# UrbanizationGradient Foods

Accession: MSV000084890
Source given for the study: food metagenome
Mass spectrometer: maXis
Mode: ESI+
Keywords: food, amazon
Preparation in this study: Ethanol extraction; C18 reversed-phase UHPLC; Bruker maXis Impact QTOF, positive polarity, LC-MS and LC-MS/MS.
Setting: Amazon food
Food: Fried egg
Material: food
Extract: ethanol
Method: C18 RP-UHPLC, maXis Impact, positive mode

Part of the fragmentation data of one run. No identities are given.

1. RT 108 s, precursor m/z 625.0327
mz 622.0287 abund 100 / mz 623.0316 abund 20 / mz 540.0073 abund 12 / mz 477.9906 abund 4 / mz 558.0181 abund 4

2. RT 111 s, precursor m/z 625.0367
mz 622.0289 abund 100 / mz 623.0319 abund 20 / mz 540.0063 abund 12 / mz 477.9903 abund 5 / mz 558.0157 abund 4

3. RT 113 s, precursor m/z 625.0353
mz 622.0286 abund 100 / mz 623.0319 abund 20 / mz 540.0066 abund 12 / mz 477.9897 abund 5 / mz 558.0167 abund 4

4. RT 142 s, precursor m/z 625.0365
mz 622.0285 abund 100 / mz 623.0318 abund 19 / mz 540.0061 abund 12 / mz 477.9904 abund 4 / mz 558.0161 abund 4

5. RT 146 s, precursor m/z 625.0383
mz 622.0289 abund 100 / mz 623.0317 abund 20 / mz 540.0058 abund 12 / mz 477.9894 abund 5 / mz 558.0168 abund 4

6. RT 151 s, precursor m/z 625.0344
mz 622.0288 abund 100 / mz 623.0318 abund 20 / mz 540.0064 abund 13 / mz 477.9898 abund 5 / mz 558.0162 abund 4

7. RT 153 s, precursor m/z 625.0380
mz 622.0289 abund 100 / mz 623.0316 abund 19 / mz 540.0065 abund 12 / mz 477.9894 abund 4 / mz 558.0166 abund 4

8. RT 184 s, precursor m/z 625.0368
mz 622.0289 abund 100 / mz 623.0315 abund 20 / mz 540.0065 abund 12 / mz 477.9901 abund 4 / mz 558.0168 abund 4

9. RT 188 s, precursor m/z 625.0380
mz 622.0286 abund 100 / mz 623.0319 abund 19 / mz 540.0068 abund 11 / mz 477.9907 abund 5 / mz 558.0170 abund 4

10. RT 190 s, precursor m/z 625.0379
mz 622.0287 abund 100 / mz 623.0319 abund 19 / mz 540.0071 abund 12 / mz 477.9906 abund 4 / mz 558.0170 abund 4

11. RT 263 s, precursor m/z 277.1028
mz 183.0595 abund 100 / mz 201.0485 abund 20 / mz 277.1038 abund 15 / mz 123.0810 abund 9 / mz 203.0594 abund 8 / mz 219.0616 abund 7 / mz 163.0746 abund 6 / mz 185.0548 abund 6 / mz 153.1329 abund 6 / mz 169.0170 abund 6 / mz 175.0336 abund 6

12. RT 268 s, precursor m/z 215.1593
mz 215.1596 abund 100 / mz 159.0957 abund 80 / mz 103.0342 abund 34 / mz 123.0818 abund 25 / mz 160.0994 abund 9 / mz 134.0078 abund 5

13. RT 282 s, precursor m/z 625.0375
mz 622.0289 abund 100 / mz 623.0319 abund 19 / mz 540.0067 abund 12 / mz 477.9899 abund 4 / mz 558.0172 abund 4

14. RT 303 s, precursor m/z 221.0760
mz 221.0749 abund 100 / mz 177.0483 abund 71 / mz 150.0379 abund 33 / mz 136.0222 abund 16 / mz 109.0120 abund 12 / mz 175.0328 abund 6 / mz 124.0218 abund 5 / mz 151.0439 abund 4

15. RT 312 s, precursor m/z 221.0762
mz 221.0748 abund 100 / mz 177.0494 abund 100 / mz 136.0220 abund 41 / mz 150.0380 abund 37 / mz 109.0118 abund 22 / mz 175.0357 abund 9 / mz 117.0573 abund 8 / mz 178.0515 abund 8 / mz 151.0367 abund 8 / mz 203.1430 abund 7 / mz 135.0134 abund 7 / mz 137.0264 abund 6 / mz 120.0886 abund 6 / mz 160.0210 abund 5

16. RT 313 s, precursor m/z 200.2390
mz 200.2386 abund 100 / mz 116.1437 abund 16 / mz 123.0809 abund 8 / mz 107.0850 abund 5

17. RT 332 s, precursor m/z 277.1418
mz 201.0475 abund 100 / mz 219.0597 abund 25 / mz 97.0647 abund 8 / mz 173.0511 abund 6 / mz 128.0641 abund 6 / mz 189.0408 abund 6 / mz 139.0073 abund 6 / mz 202.0564 abund 5 / mz 201.1232 abund 5 / mz 171.0332 abund 5 / mz 149.0248 abund 5 / mz 220.0594 abund 5

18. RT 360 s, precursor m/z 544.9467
mz 382.9417 abund 100 / mz 384.9424 abund 13 / mz 383.9450 abund 13 / mz 123.0434 abund 13 / mz 209.0801 abund 12 / mz 193.0826 abund 12 / mz 319.0015 abund 11 / mz 295.1493 abund 9 / mz 137.0609 abund 8 / mz 267.1192 abund 8 / mz 163.0696 abund 7 / mz 181.0869 abund 7 / mz 197.0814 abund 7 / mz 237.1081 abund 7 / mz 195.0961 abund 7 / mz 283.1105 abund 6 / mz 285.1295 abund 5 / mz 293.1714 abund 5 / mz 269.1427 abund 5 / mz 357.1474 abund 5 / mz 127.0811 abund 5 / mz 239.0909 abund 4

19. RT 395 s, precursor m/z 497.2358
mz 184.0746 abund 100 / mz 104.1080 abund 18 / mz 185.0775 abund 13 / mz 494.3294 abund 12 / mz 495.3300 abund 9 / mz 125.0006 abund 9 / mz 123.0413 abund 7 / mz 197.0789 abund 7 / mz 137.0598 abund 6 / mz 323.1452 abund 6 / mz 86.0961 abund 6 / mz 139.0744 abund 5 / mz 181.0850 abund 5 / mz 209.0835 abund 5 / mz 251.0882 abund 5 / mz 251.1239 abund 5 / mz 163.0772 abund 5 / mz 223.0956 abund 4 / mz 312.2676 abund 4 / mz 179.0712 abund 4 / mz 293.1365 abund 4 / mz 369.1869 abund 4

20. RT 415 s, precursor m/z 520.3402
mz 184.0746 abund 100 / mz 313.2744 abund 27 / mz 146.9822 abund 24 / mz 459.2477 abund 17 / mz 104.1081 abund 16 / mz 520.3391 abund 15 / mz 86.0982 abund 8 / mz 125.0013 abund 8 / mz 185.0765 abund 8 / mz 314.2764 abund 7 / mz 518.3204 abund 5 / mz 123.0434 abund 4 / mz 502.3274 abund 4 / mz 258.1096 abund 4 / mz 337.2739 abund 3 / mz 460.2495 abund 3

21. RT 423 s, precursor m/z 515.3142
mz 459.2492 abund 100 / mz 104.1083 abund 38 / mz 313.2752 abund 23 / mz 146.9821 abund 17 / mz 460.2534 abund 13 / mz 478.3260 abund 8 / mz 86.0984 abund 7 / mz 184.0732 abund 5 / mz 181.0828 abund 5 / mz 314.2780 abund 4 / mz 240.1018 abund 4

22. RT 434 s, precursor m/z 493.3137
mz 493.3152 abund 100 / mz 184.0742 abund 68 / mz 197.0791 abund 7 / mz 137.0589 abund 7 / mz 179.0707 abund 7 / mz 195.1016 abund 7 / mz 104.1089 abund 6 / mz 123.0419 abund 6 / mz 237.0856 abund 6 / mz 191.1039 abund 6 / mz 491.3073 abund 6 / mz 209.0787 abund 6 / mz 293.1423 abund 5 / mz 219.1379 abund 5 / mz 271.1163 abund 5 / mz 97.0657 abund 5 / mz 258.1105 abund 5 / mz 191.0316 abund 5 / mz 111.0823 abund 5 / mz 124.0496 abund 4 / mz 491.2554 abund 4 / mz 251.1272 abund 4

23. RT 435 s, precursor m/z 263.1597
mz 151.0334 abund 100 / mz 263.1583 abund 83 / mz 207.0965 abund 80 / mz 208.0995 abund 16 / mz 152.0361 abund 12 / mz 124.0217 abund 8 / mz 163.0359 abund 6 / mz 136.0225 abund 5 / mz 150.0243 abund 5 / mz 153.0285 abund 4 / mz 205.1237 abund 3

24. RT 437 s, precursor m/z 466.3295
mz 292.3002 abund 100 / mz 293.3060 abund 28 / mz 310.3112 abund 24 / mz 327.2924 abund 18 / mz 464.3111 abund 13 / mz 123.0425 abund 12 / mz 98.9831 abund 11 / mz 123.0800 abund 9 / mz 311.3148 abund 9 / mz 446.3045 abund 8 / mz 155.0116 abund 8 / mz 97.0654 abund 7 / mz 133.0997 abund 6 / mz 193.0886 abund 6 / mz 221.1240 abund 6 / mz 207.0982 abund 6 / mz 390.2750 abund 6 / mz 171.0366 abund 6 / mz 123.1154 abund 6 / mz 179.0702 abund 6 / mz 277.1404 abund 6 / mz 293.1366 abund 6

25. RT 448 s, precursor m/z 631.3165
mz 173.0753 abund 100 / mz 457.2304 abund 12 / mz 174.0801 abund 11 / mz 175.0737 abund 7 / mz 209.0781 abund 6 / mz 123.0421 abund 5 / mz 137.0593 abund 4 / mz 341.1580 abund 4 / mz 197.0794 abund 3

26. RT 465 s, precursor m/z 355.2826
mz 355.2840 abund 100 / mz 123.0449 abund 12 / mz 209.0802 abund 11 / mz 95.0866 abund 8 / mz 223.0927 abund 8 / mz 197.0787 abund 7 / mz 139.0092 abund 7 / mz 123.0821 abund 6 / mz 193.0854 abund 5 / mz 181.0858 abund 5 / mz 137.0590 abund 5 / mz 179.0683 abund 5 / mz 97.0715 abund 4 / mz 109.1013 abund 4 / mz 139.0731 abund 4 / mz 174.1272 abund 4 / mz 135.1189 abund 4 / mz 265.1421 abund 4 / mz 353.2094 abund 4 / mz 177.0934 abund 3 / mz 85.0287 abund 3 / mz 353.1617 abund 3

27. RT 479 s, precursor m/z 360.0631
mz 360.0631 abund 100 / mz 224.0415 abund 79 / mz 257.0208 abund 44 / mz 258.0241 abund 15 / mz 225.0465 abund 13 / mz 259.0183 abund 6 / mz 358.3679 abund 5 / mz 226.0408 abund 4 / mz 237.0509 abund 4 / mz 123.0790 abund 3 / mz 124.0223 abund 3

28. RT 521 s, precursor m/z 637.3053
mz 581.2427 abund 100 / mz 525.1804 abund 41 / mz 393.0873 abund 33 / mz 582.2466 abund 32 / mz 337.0249 abund 31 / mz 637.3060 abund 29 / mz 526.1835 abund 12 / mz 147.1183 abund 8 / mz 469.1184 abund 7 / mz 583.2498 abund 6 / mz 394.0918 abund 6 / mz 239.0490 abund 5 / mz 338.0282 abund 4 / mz 295.1114 abund 3

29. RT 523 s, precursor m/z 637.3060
mz 581.2432 abund 100 / mz 525.1811 abund 45 / mz 337.0251 abund 41 / mz 393.0872 abund 40 / mz 582.2470 abund 34 / mz 637.3043 abund 29 / mz 526.1844 abund 12 / mz 469.1189 abund 10 / mz 147.1181 abund 9 / mz 394.0917 abund 6 / mz 583.2509 abund 6 / mz 239.0487 abund 6 / mz 338.0286 abund 5 / mz 295.1111 abund 4

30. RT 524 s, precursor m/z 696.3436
mz 581.2420 abund 100 / mz 659.2866 abund 93 / mz 637.3050 abund 63 / mz 582.2458 abund 28 / mz 638.3096 abund 25 / mz 209.0789 abund 17 / mz 525.1770 abund 17 / mz 197.0817 abund 17 / mz 660.2822 abund 17 / mz 393.0854 abund 15 / mz 123.0422 abund 14 / mz 237.1141 abund 10 / mz 253.1019 abund 9 / mz 137.0600 abund 9 / mz 177.0893 abund 9 / mz 181.0823 abund 8 / mz 327.1446 abund 8 / mz 223.0969 abund 7 / mz 337.0337 abund 7 / mz 271.1169 abund 7 / mz 235.1313 abund 7 / mz 311.1482 abund 7

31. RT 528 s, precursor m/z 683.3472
mz 369.1834 abund 100 / mz 683.3481 abund 80 / mz 627.2853 abund 69 / mz 313.1217 abund 41 / mz 181.0276 abund 37 / mz 543.1959 abund 25 / mz 628.2915 abund 24 / mz 370.1885 abund 21 / mz 283.1108 abund 20 / mz 599.2536 abund 17 / mz 571.2221 abund 14 / mz 123.0425 abund 10 / mz 227.0474 abund 9 / mz 572.2255 abund 8 / mz 339.1740 abund 6 / mz 175.0161 abund 6 / mz 193.0859 abund 6 / mz 259.1122 abund 6 / mz 209.0784 abund 6 / mz 237.1094 abund 6 / mz 544.2013 abund 6 / mz 181.0849 abund 6

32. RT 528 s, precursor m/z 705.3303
mz 705.3293 abund 100 / mz 123.0427 abund 4 / mz 329.1586 abund 3 / mz 197.0809 abund 2 / mz 223.0943 abund 2 / mz 677.3005 abund 2 / mz 137.0584 abund 2 / mz 323.1477 abund 2 / mz 193.0845 abund 2 / mz 209.0802 abund 2 / mz 397.1834 abund 2 / mz 381.1925 abund 2 / mz 401.1798 abund 1 / mz 181.0854 abund 1 / mz 195.1003 abund 1 / mz 211.0959 abund 1 / mz 678.2933 abund 1 / mz 415.1998 abund 1 / mz 327.1457 abund 1 / mz 179.0688 abund 1 / mz 277.1428 abund 1 / mz 345.1546 abund 1

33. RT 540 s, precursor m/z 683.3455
mz 369.1832 abund 100 / mz 683.3477 abund 58 / mz 627.2853 abund 55 / mz 181.0271 abund 35 / mz 313.1215 abund 35 / mz 543.1934 abund 26 / mz 628.2885 abund 23 / mz 599.2511 abund 19 / mz 123.0425 abund 18 / mz 571.2227 abund 18 / mz 370.1884 abund 17 / mz 283.1104 abund 16 / mz 209.0799 abund 15 / mz 259.1091 abund 14 / mz 197.0797 abund 13 / mz 544.2005 abund 12 / mz 237.1092 abund 12 / mz 175.0194 abund 10 / mz 227.0490 abund 10 / mz 137.0587 abund 10 / mz 385.1830 abund 10 / mz 323.1576 abund 10

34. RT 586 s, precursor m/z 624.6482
mz 622.0287 abund 100 / mz 623.0317 abund 19 / mz 540.0062 abund 11 / mz 312.3275 abund 5 / mz 477.9891 abund 4 / mz 558.0164 abund 4

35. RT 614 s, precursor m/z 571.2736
mz 123.0434 abund 100 / mz 209.0778 abund 71 / mz 137.0588 abund 64 / mz 181.0845 abund 61 / mz 237.1119 abund 52 / mz 329.1580 abund 43 / mz 311.1481 abund 42 / mz 267.1216 abund 40 / mz 179.0699 abund 38 / mz 197.0778 abund 38 / mz 123.0828 abund 36 / mz 195.0997 abund 35 / mz 251.1258 abund 35 / mz 283.1163 abund 34 / mz 193.0829 abund 33 / mz 235.1322 abund 28 / mz 253.1052 abund 27 / mz 309.1357 abund 25 / mz 323.1474 abund 25 / mz 221.1155 abund 24 / mz 211.0951 abund 23 / mz 223.0941 abund 23

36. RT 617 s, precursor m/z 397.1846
mz 394.3482 abund 100 / mz 395.3521 abund 49 / mz 209.0790 abund 22 / mz 134.0981 abund 20 / mz 123.0426 abund 19 / mz 193.0849 abund 15 / mz 123.0809 abund 11 / mz 179.1051 abund 8 / mz 181.0861 abund 8 / mz 237.1122 abund 8 / mz 267.1232 abund 7 / mz 197.0785 abund 7 / mz 137.0574 abund 6 / mz 179.0694 abund 6 / mz 223.0967 abund 5 / mz 323.2586 abund 5 / mz 121.0624 abund 5 / mz 119.0867 abund 5 / mz 395.3089 abund 4 / mz 195.0981 abund 4 / mz 207.1009 abund 4 / mz 163.0728 abund 4

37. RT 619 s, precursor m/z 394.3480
mz 394.3480 abund 100 / mz 134.0979 abund 15 / mz 322.2533 abund 5 / mz 323.2612 abund 5 / mz 209.0790 abund 2 / mz 237.1088 abund 1 / mz 135.1027 abund 1 / mz 123.0806 abund 1 / mz 193.0838 abund 1 / mz 235.1325 abund 1 / mz 223.0972 abund 1 / mz 324.2666 abund 1 / mz 335.1852 abund 1 / mz 121.0634 abund 1 / mz 335.1461 abund 1 / mz 267.1206 abund 1

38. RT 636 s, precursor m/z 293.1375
mz 179.0702 abund 100 / mz 237.1116 abund 98 / mz 293.1367 abund 43 / mz 235.0959 abund 38 / mz 123.0424 abund 23 / mz 123.0806 abund 20 / mz 291.1589 abund 18 / mz 137.0991 abund 14 / mz 123.1197 abund 13 / mz 95.0870 abund 13 / mz 291.1263 abund 13 / mz 109.1007 abund 11 / mz 149.1323 abund 11 / mz 235.1323 abund 10 / mz 121.1036 abund 10 / mz 137.0602 abund 9 / mz 236.1353 abund 9 / mz 249.1116 abund 9 / mz 233.0782 abund 9 / mz 163.1510 abund 8 / mz 105.0725 abund 8 / mz 161.0947 abund 8

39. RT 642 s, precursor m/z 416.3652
mz 151.0764 abund 100 / mz 416.3650 abund 24 / mz 191.1077 abund 19 / mz 150.0690 abund 19 / mz 152.0811 abund 17 / mz 177.0921 abund 8 / mz 123.0814 abund 6 / mz 205.1227 abund 4 / mz 164.0849 abund 3 / mz 192.1121 abund 3 / mz 95.0867 abund 3

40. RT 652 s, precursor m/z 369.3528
mz 147.1182 abund 100 / mz 161.1335 abund 81 / mz 369.3524 abund 54 / mz 135.1183 abund 54 / mz 109.1023 abund 51 / mz 95.0867 abund 45 / mz 133.1017 abund 43 / mz 175.1486 abund 32 / mz 149.1333 abund 31 / mz 121.1030 abund 29 / mz 105.0713 abund 27 / mz 237.1118 abund 25 / mz 107.0869 abund 23 / mz 119.0864 abund 23 / mz 215.1802 abund 23 / mz 123.0431 abund 21 / mz 123.1191 abund 20 / mz 201.1640 abund 17 / mz 81.0712 abund 16 / mz 123.0816 abund 16 / mz 209.0778 abund 16 / mz 163.1485 abund 16

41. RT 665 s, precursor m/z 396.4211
mz 396.4207 abund 100 / mz 340.3585 abund 15 / mz 130.1601 abund 12 / mz 284.2959 abund 4 / mz 341.3611 abund 4 / mz 131.1632 abund 1 / mz 285.2993 abund 1 / mz 342.3662 abund 1 / mz 144.1395 abund 1

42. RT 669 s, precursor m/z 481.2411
mz 479.2820 abund 100 / mz 224.1206 abund 41 / mz 124.0872 abund 30 / mz 181.0877 abund 29 / mz 237.1130 abund 26 / mz 123.0426 abund 25 / mz 225.1248 abund 24 / mz 179.0687 abund 24 / mz 97.0649 abund 20 / mz 123.0823 abund 20 / mz 295.1520 abund 18 / mz 121.0654 abund 18 / mz 422.2133 abund 18 / mz 91.0556 abund 16 / mz 207.0988 abund 16 / mz 251.1277 abund 16 / mz 137.0944 abund 15 / mz 235.1329 abund 15 / mz 137.0570 abund 14 / mz 374.2238 abund 13 / mz 193.0857 abund 13 / mz 223.0953 abund 12

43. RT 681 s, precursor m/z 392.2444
mz 167.9946 abund 100 / mz 392.2450 abund 14 / mz 149.0254 abund 10 / mz 168.9962 abund 9 / mz 169.9911 abund 6 / mz 123.0819 abund 5 / mz 335.1832 abund 4 / mz 97.0665 abund 4 / mz 221.1153 abund 4 / mz 169.0880 abund 4 / mz 209.0810 abund 3

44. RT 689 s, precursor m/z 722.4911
mz 551.3286 abund 100 / mz 607.3914 abund 98 / mz 495.2664 abund 85 / mz 663.4531 abund 73 / mz 552.3322 abund 41 / mz 608.3950 abund 41 / mz 664.4572 abund 35 / mz 685.4347 abund 33 / mz 496.2700 abund 26 / mz 439.2048 abund 14 / mz 665.4614 abund 8 / mz 553.3386 abund 7 / mz 609.3981 abund 7 / mz 686.4406 abund 6 / mz 440.2093 abund 4 / mz 497.2741 abund 4

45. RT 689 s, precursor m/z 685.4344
mz 685.4354 abund 100 / mz 123.0419 abund 2 / mz 329.1567 abund 2 / mz 237.1111 abund 2 / mz 209.0813 abund 1 / mz 323.1502 abund 1 / mz 195.1017 abund 1 / mz 385.1829 abund 1 / mz 255.1208 abund 1 / mz 223.0959 abund 1 / mz 197.0812 abund 1 / mz 193.0831 abund 1 / mz 381.1903 abund 1 / mz 123.0827 abund 1 / mz 181.0847 abund 1 / mz 179.1078 abund 1 / mz 311.1461 abund 1 / mz 341.1557 abund 1 / mz 211.0945 abund 1 / mz 369.1899 abund 1 / mz 325.1599 abund 1 / mz 139.0728 abund 1

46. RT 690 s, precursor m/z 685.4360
mz 685.4355 abund 100 / mz 123.0420 abund 1 / mz 137.0597 abund 1 / mz 381.1894 abund 1 / mz 255.1230 abund 1 / mz 311.1479 abund 1 / mz 385.1863 abund 1 / mz 209.0811 abund 1 / mz 341.1582 abund 1 / mz 323.1463 abund 1 / mz 123.0824 abund 1 / mz 329.1581 abund 1

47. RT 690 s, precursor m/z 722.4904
mz 551.3289 abund 100 / mz 495.2667 abund 89 / mz 607.3910 abund 88 / mz 663.4531 abund 58 / mz 608.3948 abund 35 / mz 552.3324 abund 34 / mz 685.4355 abund 31 / mz 496.2705 abund 28 / mz 664.4567 abund 27 / mz 439.2042 abund 17 / mz 609.3972 abund 7 / mz 553.3353 abund 7 / mz 686.4381 abund 6 / mz 665.4581 abund 6 / mz 497.2735 abund 5 / mz 440.2073 abund 5

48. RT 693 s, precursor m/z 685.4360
mz 685.4358 abund 100

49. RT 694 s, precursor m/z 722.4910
mz 551.3291 abund 100 / mz 495.2668 abund 90 / mz 607.3915 abund 89 / mz 663.4537 abund 61 / mz 608.3947 abund 37 / mz 552.3324 abund 36 / mz 685.4360 abund 31 / mz 496.2702 abund 29 / mz 664.4570 abund 27 / mz 439.2049 abund 17 / mz 609.3984 abund 8 / mz 665.4600 abund 7 / mz 553.3369 abund 7 / mz 686.4400 abund 6 / mz 497.2742 abund 5 / mz 440.2083 abund 5

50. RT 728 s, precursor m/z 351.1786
mz 293.1377 abund 100 / mz 349.1978 abund 65 / mz 351.1772 abund 61 / mz 235.0957 abund 55 / mz 193.0849 abund 46 / mz 291.1570 abund 33 / mz 179.0702 abund 32 / mz 123.0424 abund 32 / mz 221.1175 abund 27 / mz 237.1133 abund 25 / mz 291.1210 abund 25 / mz 181.0839 abund 23 / mz 235.1313 abund 20 / mz 163.0741 abund 19 / mz 209.0779 abund 18 / mz 349.2293 abund 18 / mz 165.0888 abund 18 / mz 233.1167 abund 18 / mz 223.0960 abund 16 / mz 137.0968 abund 13 / mz 295.1519 abund 13 / mz 219.0995 abund 12

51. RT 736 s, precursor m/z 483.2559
mz 123.0423 abund 100 / mz 237.1118 abund 54 / mz 209.0798 abund 49 / mz 181.0853 abund 42 / mz 137.0587 abund 30 / mz 295.1505 abund 28 / mz 481.2419 abund 25 / mz 251.1274 abund 23 / mz 293.1390 abund 23 / mz 223.0967 abund 21 / mz 197.0793 abund 21 / mz 263.1292 abund 20 / mz 121.0650 abund 20 / mz 193.0810 abund 19 / mz 253.1066 abund 19 / mz 179.1056 abund 17 / mz 277.1443 abund 17 / mz 179.0683 abund 17 / mz 351.1755 abund 16 / mz 235.1273 abund 16 / mz 177.0898 abund 16 / mz 164.0836 abund 15

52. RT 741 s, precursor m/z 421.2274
mz 421.2259 abund 100 / mz 321.1420 abund 48 / mz 419.3105 abund 42 / mz 123.0420 abund 42 / mz 419.2794 abund 38 / mz 293.1372 abund 37 / mz 193.0827 abund 35 / mz 146.9823 abund 34 / mz 179.0687 abund 33 / mz 237.1133 abund 30 / mz 419.2412 abund 23 / mz 221.0751 abund 20 / mz 197.0801 abund 18 / mz 235.1325 abund 18 / mz 233.1150 abund 18 / mz 163.0716 abund 17 / mz 177.0900 abund 17 / mz 349.1638 abund 17 / mz 207.0988 abund 17 / mz 251.0918 abund 16 / mz 181.0855 abund 15 / mz 249.1111 abund 15

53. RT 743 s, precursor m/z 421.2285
mz 421.2245 abund 100 / mz 419.3145 abund 57 / mz 123.0425 abund 53 / mz 419.2772 abund 51 / mz 237.1097 abund 45 / mz 193.0837 abund 38 / mz 321.1465 abund 31 / mz 179.0680 abund 28 / mz 419.2471 abund 24 / mz 205.0845 abund 23 / mz 251.0913 abund 22 / mz 235.1303 abund 22 / mz 209.0784 abund 20 / mz 277.1410 abund 20 / mz 191.0671 abund 19 / mz 361.2751 abund 17 / mz 361.2328 abund 17 / mz 137.0591 abund 17 / mz 349.1605 abund 16 / mz 249.1099 abund 16 / mz 163.0747 abund 16 / mz 419.2097 abund 16

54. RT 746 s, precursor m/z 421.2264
mz 421.2284 abund 100 / mz 123.0424 abund 55 / mz 237.1110 abund 48 / mz 419.2739 abund 43 / mz 419.3146 abund 39 / mz 321.1456 abund 36 / mz 193.0826 abund 35 / mz 293.1369 abund 32 / mz 146.9821 abund 31 / mz 209.0803 abund 26 / mz 179.0706 abund 25 / mz 163.0746 abund 24 / mz 177.0909 abund 24 / mz 235.0963 abund 23 / mz 221.0549 abund 20 / mz 233.1157 abund 19 / mz 419.2025 abund 18 / mz 251.1259 abund 18 / mz 363.1739 abund 18 / mz 223.0957 abund 17 / mz 361.2411 abund 17 / mz 419.2370 abund 16

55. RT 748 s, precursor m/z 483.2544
mz 123.0422 abund 100 / mz 237.1109 abund 82 / mz 209.0805 abund 55 / mz 197.0787 abund 48 / mz 481.2392 abund 45 / mz 193.0830 abund 43 / mz 295.1517 abund 41 / mz 181.0844 abund 38 / mz 195.1010 abund 35 / mz 279.1241 abund 31 / mz 179.0684 abund 29 / mz 165.0515 abund 29 / mz 177.0888 abund 29 / mz 137.0570 abund 27 / mz 179.1046 abund 26 / mz 239.0883 abund 25 / mz 251.1256 abund 24 / mz 235.1338 abund 23 / mz 277.1407 abund 23 / mz 223.0967 abund 22 / mz 267.1211 abund 22 / mz 483.2509 abund 22

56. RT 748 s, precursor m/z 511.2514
mz 123.0435 abund 100 / mz 209.0798 abund 55 / mz 267.1216 abund 48 / mz 193.0842 abund 44 / mz 237.1095 abund 42 / mz 197.0794 abund 42 / mz 179.0679 abund 31 / mz 307.1526 abund 29 / mz 181.0850 abund 28 / mz 509.2476 abund 28 / mz 223.0965 abund 28 / mz 265.1065 abund 26 / mz 137.0579 abund 25 / mz 195.1005 abund 25 / mz 251.1289 abund 25 / mz 281.1360 abund 25 / mz 235.1332 abund 25 / mz 279.1223 abund 24 / mz 249.1098 abund 24 / mz 277.1442 abund 24 / mz 165.0557 abund 23 / mz 265.1460 abund 23

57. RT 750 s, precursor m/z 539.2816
mz 123.0432 abund 100 / mz 237.1089 abund 60 / mz 282.2804 abund 60 / mz 295.1509 abund 55 / mz 181.0849 abund 53 / mz 193.0825 abund 50 / mz 209.0792 abund 49 / mz 195.0991 abund 40 / mz 251.1257 abund 38 / mz 295.1172 abund 37 / mz 223.0960 abund 32 / mz 351.1778 abund 32 / mz 179.0692 abund 31 / mz 277.1426 abund 30 / mz 137.0581 abund 29 / mz 267.1215 abund 29 / mz 177.0888 abund 28 / mz 197.0787 abund 28 / mz 235.1312 abund 26 / mz 537.2552 abund 26 / mz 293.1366 abund 26 / mz 221.1149 abund 26

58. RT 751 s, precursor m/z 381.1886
mz 209.0794 abund 100 / mz 123.0430 abund 74 / mz 223.0953 abund 53 / mz 381.1859 abund 53 / mz 193.0851 abund 48 / mz 121.0635 abund 46 / mz 321.1334 abund 43 / mz 137.0580 abund 39 / mz 195.1002 abund 36 / mz 379.2066 abund 35 / mz 251.1252 abund 34 / mz 179.0671 abund 33 / mz 237.1104 abund 32 / mz 379.1802 abund 29 / mz 177.0906 abund 28 / mz 323.1495 abund 26 / mz 207.1005 abund 25 / mz 267.1207 abund 24 / mz 181.0826 abund 23 / mz 197.0783 abund 22 / mz 179.1046 abund 20 / mz 235.1315 abund 18

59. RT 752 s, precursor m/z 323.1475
mz 323.1463 abund 100 / mz 265.1047 abund 85 / mz 191.0692 abund 46 / mz 235.1315 abund 43 / mz 193.0850 abund 32 / mz 321.1696 abund 29 / mz 123.0421 abund 29 / mz 267.1208 abund 27 / mz 209.0811 abund 22 / mz 321.1330 abund 19 / mz 179.0697 abund 19 / mz 219.1023 abund 19 / mz 183.0623 abund 18 / mz 263.1575 abund 16 / mz 181.0847 abund 15 / mz 177.0898 abund 13 / mz 237.1105 abund 13 / mz 219.1381 abund 12 / mz 121.0642 abund 11 / mz 263.1339 abund 10 / mz 205.0845 abund 9 / mz 123.0806 abund 9

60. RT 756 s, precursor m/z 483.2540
mz 123.0429 abund 100 / mz 237.1105 abund 65 / mz 181.0844 abund 62 / mz 209.0787 abund 50 / mz 137.0580 abund 39 / mz 195.1004 abund 37 / mz 165.0532 abund 37 / mz 223.0943 abund 36 / mz 235.1313 abund 35 / mz 483.2552 abund 35 / mz 295.1499 abund 34 / mz 221.1143 abund 32 / mz 121.0635 abund 32 / mz 193.0851 abund 31 / mz 163.0742 abund 29 / mz 251.1263 abund 26 / mz 277.1396 abund 22 / mz 239.0917 abund 22 / mz 197.0789 abund 22 / mz 351.1794 abund 21 / mz 279.1210 abund 20 / mz 279.1549 abund 20
